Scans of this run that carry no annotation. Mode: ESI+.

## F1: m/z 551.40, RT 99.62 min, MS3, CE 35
439.2001 | 2.80
495.3650 | 100.00

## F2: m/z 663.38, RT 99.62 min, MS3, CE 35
495.3531 | 6.82
551.3530 | 54.54
607.4281 | 100.00

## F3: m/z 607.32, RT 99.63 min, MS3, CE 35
495.3531 | 26.93
550.8759 | 24.58
551.4808 | 100.00

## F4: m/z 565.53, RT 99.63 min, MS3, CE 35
165.2279 | 10.09
179.2097 | 22.45
221.4205 | 6.79
245.4743 | 44.51
253.3479 | 100.00
263.3209 | 5.65
281.2235 | 40.50
299.3485 | 28.15

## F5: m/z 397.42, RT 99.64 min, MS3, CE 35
132.9738 | 24.21
167.0503 | 9.76
183.1845 | 5.48
217.3766 | 19.25
235.3528 | 13.59
253.1761 | 100.00
270.9852 | 11.46

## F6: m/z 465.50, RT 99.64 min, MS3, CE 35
129.5323 | 28.83
134.9875 | 34.67
149.1521 | 35.16
165.0200 | 25.76
204.8732 | 15.81
209.3294 | 19.89
219.1868 | 37.65
237.3285 | 100.00
257.3074 | 14.53
265.2100 | 34.28
293.5897 | 40.77

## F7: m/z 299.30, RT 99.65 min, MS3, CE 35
98.8564 | 27.32
108.9759 | 10.05
126.9025 | 100.00

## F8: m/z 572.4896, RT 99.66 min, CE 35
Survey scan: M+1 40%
299.2202 | 33.94
327.2968 | 46.58
355.3549 | 7.60
411.4894 | 21.81
439.4147 | 100.00
467.5556 | 9.41

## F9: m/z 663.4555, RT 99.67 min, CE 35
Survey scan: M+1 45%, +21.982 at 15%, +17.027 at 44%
495.2995 | 5.51
551.3448 | 51.95
607.3547 | 100.00

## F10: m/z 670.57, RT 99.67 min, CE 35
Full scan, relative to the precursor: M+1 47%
355.3606 | 13.79
383.3746 | 16.60
397.4090 | 47.19
411.3190 | 2.12
425.3672 | 25.20
465.4227 | 3.00
537.5528 | 10.17
565.6103 | 100.00
652.1069 | 4.04
652.9973 | 37.79
653.6940 | 2.06

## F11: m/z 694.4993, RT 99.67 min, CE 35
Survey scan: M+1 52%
607.4274 | 5.49
663.4456 | 100.00

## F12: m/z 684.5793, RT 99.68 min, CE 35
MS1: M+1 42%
355.3331 | 23.86
383.3829 | 15.98
397.3977 | 23.66
411.2371 | 3.29
425.4327 | 19.73
495.3153 | 2.18
537.5939 | 15.56
565.5778 | 100.00
596.5074 | 4.07
597.3737 | 2.68
666.7722 | 2.92

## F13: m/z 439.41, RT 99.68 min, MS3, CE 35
126.6975 | 23.12
137.1500 | 31.96
154.9431 | 70.46
183.1562 | 6.62
193.0090 | 4.98
211.0400 | 100.00
213.2919 | 2.47
221.1417 | 9.10
238.8768 | 44.29
298.3320 | 2.87

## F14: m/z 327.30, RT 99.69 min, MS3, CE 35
95.2551 | 2.56
98.7942 | 43.65
108.8469 | 3.47
137.0361 | 8.97
154.9584 | 100.00
183.0655 | 14.73
224.8881 | 5.05
229.8232 | 3.46

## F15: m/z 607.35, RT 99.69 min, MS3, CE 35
495.3129 | 33.01
551.3329 | 100.00

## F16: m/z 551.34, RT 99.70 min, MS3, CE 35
495.4111 | 100.00

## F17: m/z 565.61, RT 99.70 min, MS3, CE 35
181.3401 | 7.27
220.6638 | 11.70
235.4690 | 7.26
245.2538 | 14.18
253.1831 | 61.82
258.8060 | 14.34
263.2650 | 100.00
271.0206 | 34.28
281.3182 | 91.41
298.7444 | 20.68
299.3955 | 49.17
471.7852 | 15.00

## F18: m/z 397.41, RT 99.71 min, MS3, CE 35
122.9703 | 9.54
127.1286 | 6.49
133.0358 | 2.38
135.1553 | 3.66
136.8636 | 3.65
139.1701 | 4.19
147.0504 | 14.62
150.8300 | 13.32
160.5718 | 5.77
161.2083 | 9.92
165.2938 | 8.78
179.3847 | 3.96
189.3558 | 13.18
193.2389 | 7.09
206.8804 | 2.80
217.1292 | 16.67
221.4236 | 6.72
225.1379 | 63.23
235.2586 | 22.90
253.1462 | 100.00
271.1461 | 19.97
327.2993 | 4.06

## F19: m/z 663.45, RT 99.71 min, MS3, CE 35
495.2770 | 4.49
551.4188 | 48.68
607.3925 | 100.00

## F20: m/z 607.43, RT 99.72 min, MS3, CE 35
322.4486 | 2.05
495.4231 | 41.58
551.3983 | 100.00

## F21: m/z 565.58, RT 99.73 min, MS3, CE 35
167.1211 | 12.78
181.2273 | 4.86
217.3453 | 14.89
234.7632 | 9.58
245.3232 | 20.53
253.2468 | 18.08
263.2418 | 100.00
271.1007 | 13.12
281.0301 | 28.71
299.0657 | 4.25
313.4355 | 8.98

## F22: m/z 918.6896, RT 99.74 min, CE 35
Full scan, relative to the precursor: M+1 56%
558.5941 | 4.38
576.0156 | 3.21
576.6229 | 43.95
578.5782 | 2.97
594.3334 | 11.33
702.4294 | 2.46
738.4374 | 12.16
756.5340 | 5.14
900.5879 | 100.00
901.6994 | 2.11

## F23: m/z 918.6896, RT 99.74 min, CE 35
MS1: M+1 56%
371.3588 | 5.44
558.5671 | 6.62
559.9911 | 4.45
576.4763 | 14.25
577.6160 | 36.67
580.6242 | 2.27
595.7194 | 2.75
626.6146 | 5.39
667.8495 | 4.90
739.4539 | 3.14
753.6862 | 4.67
759.7491 | 2.89
826.9957 | 16.37
831.9932 | 7.24
834.4231 | 4.19
845.8422 | 7.97
855.6627 | 3.53
883.9620 | 8.14
887.6890 | 7.01
900.6413 | 100.00
901.5993 | 37.55

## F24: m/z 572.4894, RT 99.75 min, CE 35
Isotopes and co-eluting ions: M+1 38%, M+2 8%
299.2060 | 35.50
327.3051 | 50.59
355.4370 | 8.46
383.3815 | 23.47
411.4478 | 25.22
439.4585 | 100.00
467.4960 | 12.61

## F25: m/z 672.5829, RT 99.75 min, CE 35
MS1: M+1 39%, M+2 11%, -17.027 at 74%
248.0316 | 6.38
286.7287 | 7.42
355.4310 | 6.95
356.2919 | 22.36
383.4206 | 6.93
384.4529 | 9.52
397.3540 | 29.15
399.3482 | 24.66
426.3864 | 35.03
474.3033 | 10.63
514.0357 | 5.74
538.4073 | 10.39
551.7750 | 6.71
565.3889 | 13.88
566.5944 | 79.69
567.6100 | 53.27
593.7312 | 6.85
619.3705 | 4.79
637.3270 | 13.39
653.4045 | 21.50
654.1862 | 64.21
655.0729 | 100.00

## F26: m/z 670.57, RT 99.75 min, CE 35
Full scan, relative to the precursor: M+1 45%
355.3789 | 19.04
383.4295 | 15.71
397.3776 | 43.51
425.3685 | 28.10
465.3934 | 2.17
537.4869 | 11.83
565.5775 | 100.00
653.0388 | 47.97

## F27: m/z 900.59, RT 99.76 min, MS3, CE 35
270.8809 | 19.17
455.3256 | 27.88
558.9247 | 23.94
560.7886 | 48.05
576.4409 | 100.00
643.4947 | 11.49
717.7962 | 5.36
738.6052 | 34.38

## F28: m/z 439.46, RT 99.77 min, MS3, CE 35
126.9370 | 23.44
137.0641 | 28.25
151.2424 | 5.86
154.9933 | 100.00
165.1521 | 4.75
183.1656 | 14.75
185.0791 | 16.69
193.0935 | 6.12
210.9987 | 91.36
221.2815 | 20.12
235.2118 | 2.20
238.9314 | 51.27
313.1864 | 3.44
346.6924 | 2.54

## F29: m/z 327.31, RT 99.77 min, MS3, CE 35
99.0370 | 12.01
109.1965 | 7.50
122.9248 | 2.69
137.2478 | 8.87
155.0434 | 100.00
183.2045 | 21.63
245.9366 | 2.56

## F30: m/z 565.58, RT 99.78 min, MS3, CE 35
147.3534 | 4.13
165.1290 | 3.74
175.1158 | 4.41
181.1974 | 5.13
183.1118 | 4.99
189.1024 | 10.89
192.9915 | 4.19
197.0929 | 4.13
206.9267 | 42.07
211.2821 | 7.42
217.1613 | 100.00
235.0939 | 42.16
245.1075 | 24.01
253.0651 | 65.38
263.2482 | 69.29
281.1285 | 88.53
297.4525 | 3.98

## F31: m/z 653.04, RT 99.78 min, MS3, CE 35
295.3176 | 25.29
316.2740 | 20.00
366.7781 | 42.94
521.4864 | 18.23
592.4972 | 12.93
616.7869 | 100.00

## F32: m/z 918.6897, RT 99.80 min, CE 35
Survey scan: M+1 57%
411.0412 | 3.24
436.4021 | 9.81
499.2808 | 5.21
525.0449 | 3.43
535.7216 | 3.90
544.6921 | 3.63
551.6790 | 2.96
575.7595 | 8.97
576.5876 | 73.63
594.2789 | 8.47
619.7350 | 7.28
685.4680 | 3.30
711.8750 | 2.96
738.5512 | 18.76
756.7729 | 5.75
786.2259 | 7.22
859.8362 | 4.04
874.8998 | 4.45
881.3809 | 3.34
887.0846 | 2.90
899.8409 | 20.57
900.7025 | 100.00

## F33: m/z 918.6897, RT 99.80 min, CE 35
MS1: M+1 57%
558.5159 | 2.86
576.5659 | 45.61
594.2877 | 10.49
738.7418 | 4.22
756.4402 | 3.00
900.5862 | 100.00
901.5122 | 3.59

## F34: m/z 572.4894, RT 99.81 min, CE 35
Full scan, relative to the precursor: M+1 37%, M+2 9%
299.2891 | 35.96
327.3050 | 42.72
355.4144 | 9.53
383.4025 | 31.54
411.3683 | 28.00
423.3885 | 2.52
439.4706 | 100.00
467.4784 | 9.92

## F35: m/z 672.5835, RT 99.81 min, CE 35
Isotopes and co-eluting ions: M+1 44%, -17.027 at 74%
269.2122 | 3.69
285.2775 | 3.09
287.0706 | 3.86
356.4382 | 15.52
383.2612 | 11.41
397.3381 | 19.03
398.4315 | 16.66
399.2904 | 15.37
425.4448 | 7.49
426.5105 | 12.78
466.4843 | 3.39
522.8052 | 5.52
538.6893 | 8.53
539.4664 | 7.94
549.7984 | 3.05
565.5223 | 4.48
566.7240 | 17.93
567.5272 | 36.82
636.9299 | 5.45
641.2854 | 3.76
654.1387 | 37.04
655.2823 | 100.00

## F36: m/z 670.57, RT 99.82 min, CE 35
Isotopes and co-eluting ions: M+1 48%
355.4409 | 30.71
397.4692 | 40.70
425.3704 | 10.14
537.5939 | 8.34
565.6473 | 100.00
652.7808 | 43.36

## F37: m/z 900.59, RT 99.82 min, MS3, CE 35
416.4213 | 72.51
546.2178 | 47.17
558.3143 | 64.70
559.0995 | 22.72
561.0671 | 27.05
606.6621 | 53.03
617.3226 | 32.20
715.4113 | 20.02
720.8035 | 58.69
738.9708 | 100.00

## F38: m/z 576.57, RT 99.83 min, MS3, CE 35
219.1511 | 36.04
236.0936 | 11.78
346.7199 | 13.16
349.7451 | 18.43
558.7319 | 100.00

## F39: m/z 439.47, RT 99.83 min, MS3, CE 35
127.0659 | 20.45
136.9497 | 30.57
155.0900 | 73.78
165.1374 | 33.37
193.2405 | 14.14
211.0864 | 100.00
238.5734 | 14.25
239.2546 | 66.02
267.5094 | 4.86
282.9602 | 5.00
295.6019 | 5.85
421.3205 | 4.97

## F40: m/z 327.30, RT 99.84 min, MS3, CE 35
94.9769 | 4.54
98.9085 | 20.10
108.9462 | 8.25
116.9486 | 4.46
136.9388 | 6.92
154.9966 | 100.00
173.0525 | 4.24
183.0781 | 22.81

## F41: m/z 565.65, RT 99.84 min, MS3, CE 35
163.2193 | 17.61
165.1795 | 7.69
175.1735 | 28.93
192.9009 | 7.82
202.7842 | 18.58
217.1855 | 12.66
222.8895 | 19.47
235.2527 | 25.44
245.2553 | 81.98
253.2126 | 100.00
263.0223 | 59.86
271.0771 | 13.50
281.3614 | 77.25
299.1818 | 16.89
327.2344 | 5.80

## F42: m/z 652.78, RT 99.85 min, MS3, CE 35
583.7854 | 100.00

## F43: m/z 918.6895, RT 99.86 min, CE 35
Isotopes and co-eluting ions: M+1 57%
546.5903 | 2.11
558.3384 | 3.16
575.9204 | 3.31
576.6545 | 28.34
594.5891 | 3.32
738.6834 | 6.41
900.6288 | 100.00

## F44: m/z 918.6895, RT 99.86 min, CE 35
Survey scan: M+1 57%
576.5365 | 42.75
577.5620 | 2.47
594.2627 | 11.82
738.5452 | 4.96
900.5748 | 100.00
901.6976 | 4.50

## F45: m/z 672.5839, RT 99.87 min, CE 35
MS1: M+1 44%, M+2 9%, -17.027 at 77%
285.2756 | 3.22
348.3726 | 3.69
355.3498 | 8.31
356.3459 | 8.18
357.2897 | 6.72
383.4543 | 5.78
398.3907 | 46.17
399.3870 | 11.34
426.3933 | 10.42
501.2965 | 3.25
520.8757 | 3.60
538.5623 | 15.41
539.6647 | 9.81
565.8701 | 32.76
566.6237 | 100.00
567.6256 | 34.69
594.7092 | 3.48
637.4288 | 3.05
652.8834 | 8.18
653.9557 | 53.42
654.7595 | 34.06
655.3724 | 36.38

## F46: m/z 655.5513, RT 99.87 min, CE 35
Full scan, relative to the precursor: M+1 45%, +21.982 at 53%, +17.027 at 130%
288.9922 | 35.23
353.0873 | 18.88
371.3046 | 13.99
373.1702 | 23.22
383.4214 | 17.59
391.4240 | 13.59
426.9509 | 18.03
437.6547 | 13.18
443.4704 | 13.49
444.5274 | 11.31
465.6696 | 21.02
521.2015 | 20.37
522.2965 | 24.28
536.6035 | 52.83
551.2794 | 27.83
600.4874 | 12.79
608.8518 | 12.17
609.6393 | 20.97
613.4904 | 26.22
619.7333 | 24.85
636.3962 | 29.83
637.8676 | 100.00

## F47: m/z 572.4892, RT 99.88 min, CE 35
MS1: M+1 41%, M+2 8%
299.2557 | 45.56
300.3576 | 7.29
327.2440 | 52.88
328.3008 | 11.10
355.3398 | 8.50
383.3293 | 27.37
384.4369 | 6.19
411.3762 | 31.20
412.4491 | 8.72
439.4269 | 100.00
440.4976 | 26.22
467.4258 | 9.67
468.4780 | 2.30

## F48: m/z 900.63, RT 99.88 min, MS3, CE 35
340.4103 | 22.00
558.4464 | 100.00
560.9903 | 20.76
576.6297 | 97.90
738.3569 | 10.57
883.0758 | 19.62

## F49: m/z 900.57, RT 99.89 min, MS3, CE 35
241.1416 | 20.63
318.2484 | 17.33
340.8110 | 82.76
558.9614 | 20.61
576.9439 | 100.00

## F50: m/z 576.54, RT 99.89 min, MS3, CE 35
224.2019 | 15.50
236.1818 | 100.00
340.4378 | 42.16
558.5677 | 58.30

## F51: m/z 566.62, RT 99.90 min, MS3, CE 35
170.9357 | 40.50
180.3421 | 48.00
217.0553 | 72.61
254.3672 | 21.36
264.0447 | 100.00
281.3035 | 23.79
282.1669 | 16.96
296.0277 | 37.65

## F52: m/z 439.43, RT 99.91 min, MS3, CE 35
123.0110 | 3.90
126.9615 | 19.98
136.9814 | 20.41
151.3017 | 7.14
155.1239 | 74.80
193.0489 | 7.28
211.1200 | 100.00
239.0221 | 77.10
294.8721 | 4.29
431.7726 | 4.32

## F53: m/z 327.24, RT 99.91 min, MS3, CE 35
95.1200 | 10.42
97.2088 | 2.51
98.9326 | 9.07
109.1466 | 3.62
136.9919 | 12.22
154.0080 | 6.30
155.0333 | 100.00
183.0650 | 10.46

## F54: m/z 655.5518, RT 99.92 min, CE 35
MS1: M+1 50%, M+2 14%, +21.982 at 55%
203.1039 | 20.45
217.0421 | 20.08
219.0251 | 17.05
301.2886 | 14.83
370.3175 | 16.37
384.1967 | 18.40
385.1321 | 15.69
389.1959 | 15.19
408.5014 | 14.51
410.4551 | 20.54
431.1207 | 15.48
455.2239 | 30.00
483.8273 | 16.32
522.3917 | 23.34
551.3077 | 22.14
592.7584 | 16.63
599.2325 | 33.23
600.9092 | 16.80
619.8356 | 15.50
620.6075 | 20.10
636.6978 | 64.31
637.6246 | 100.00

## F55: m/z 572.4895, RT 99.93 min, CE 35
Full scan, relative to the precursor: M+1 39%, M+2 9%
299.2617 | 44.12
300.3404 | 5.51
327.2778 | 46.97
328.3590 | 10.79
355.4092 | 9.05
383.3546 | 26.66
384.4217 | 8.00
411.4255 | 29.96
412.3734 | 10.52
439.4280 | 100.00
440.4331 | 33.28
467.4409 | 9.36
468.5253 | 5.27

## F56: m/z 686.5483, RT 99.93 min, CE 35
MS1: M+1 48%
281.0329 | 6.13
355.3790 | 100.00
375.1677 | 4.36
381.3994 | 33.89
384.2128 | 4.35
398.2035 | 15.89
409.3802 | 31.64
411.3837 | 17.31
426.4451 | 10.34
437.2982 | 5.30
497.2352 | 4.03
521.5501 | 27.05
528.4673 | 9.43
539.6258 | 5.40
549.5602 | 91.26
565.5388 | 5.72
566.5512 | 51.27
567.7063 | 6.23
617.9057 | 7.10
635.8088 | 6.69
637.4214 | 70.46
654.8595 | 24.01

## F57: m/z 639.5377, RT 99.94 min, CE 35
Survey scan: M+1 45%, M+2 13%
389.3221 | 2.43
407.1202 | 2.49
429.0504 | 9.62
439.4800 | 46.24
457.2527 | 8.28
467.4832 | 100.00
485.0553 | 37.11
507.4056 | 4.10
621.7022 | 2.33

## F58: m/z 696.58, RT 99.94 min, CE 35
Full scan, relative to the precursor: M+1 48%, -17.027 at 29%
381.2827 | 3.59
383.2144 | 7.97
397.3695 | 13.56
409.2679 | 9.12
425.4073 | 4.35
451.4769 | 7.12
479.4466 | 3.32
524.4433 | 2.55
535.5605 | 5.53
563.4749 | 19.95
591.5786 | 37.57
608.3312 | 2.85
609.5258 | 8.20
664.3283 | 15.58
665.4449 | 100.00
679.3814 | 15.30

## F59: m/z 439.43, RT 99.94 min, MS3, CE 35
127.0487 | 9.67
136.9990 | 10.46
139.1069 | 5.29
151.0944 | 3.14
154.9496 | 38.31
164.9579 | 2.14
176.5602 | 2.47
179.2627 | 7.39
183.0158 | 11.38
193.2997 | 2.98
211.0164 | 100.00
219.3947 | 3.27
221.0850 | 11.39
238.9911 | 39.18
239.6465 | 2.52
267.3319 | 5.28
295.4482 | 4.01

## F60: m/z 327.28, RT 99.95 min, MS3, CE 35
95.0978 | 17.74
98.8766 | 6.56
109.1923 | 3.36
137.0962 | 3.12
155.0424 | 100.00
183.0346 | 18.48
315.5132 | 2.39

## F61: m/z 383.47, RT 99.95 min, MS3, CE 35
95.3787 | 37.60
123.3065 | 56.45
126.9071 | 26.66
179.1743 | 35.01
208.3946 | 58.06
211.1207 | 68.95
239.3607 | 100.00

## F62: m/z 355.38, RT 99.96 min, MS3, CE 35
109.1642 | 9.75
111.1671 | 16.70
137.0443 | 14.76
151.0160 | 8.56
193.2208 | 20.81
210.9644 | 100.00

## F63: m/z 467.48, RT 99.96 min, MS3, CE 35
155.1492 | 9.35
169.1339 | 9.15
183.0807 | 3.02
210.9902 | 2.03
215.1599 | 71.68
221.1028 | 2.50
233.0408 | 16.27
239.2800 | 4.03
255.1356 | 2.46
256.1123 | 5.00
257.1074 | 3.54
267.1612 | 3.02
295.3006 | 34.67
313.3108 | 6.49
331.2733 | 3.13
355.4265 | 2.41
439.4501 | 6.79
451.5626 | 100.00

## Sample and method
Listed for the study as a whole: food metagenome, blank sample
MS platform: LTQ-FT (Thermo Fisher Scientific)
Run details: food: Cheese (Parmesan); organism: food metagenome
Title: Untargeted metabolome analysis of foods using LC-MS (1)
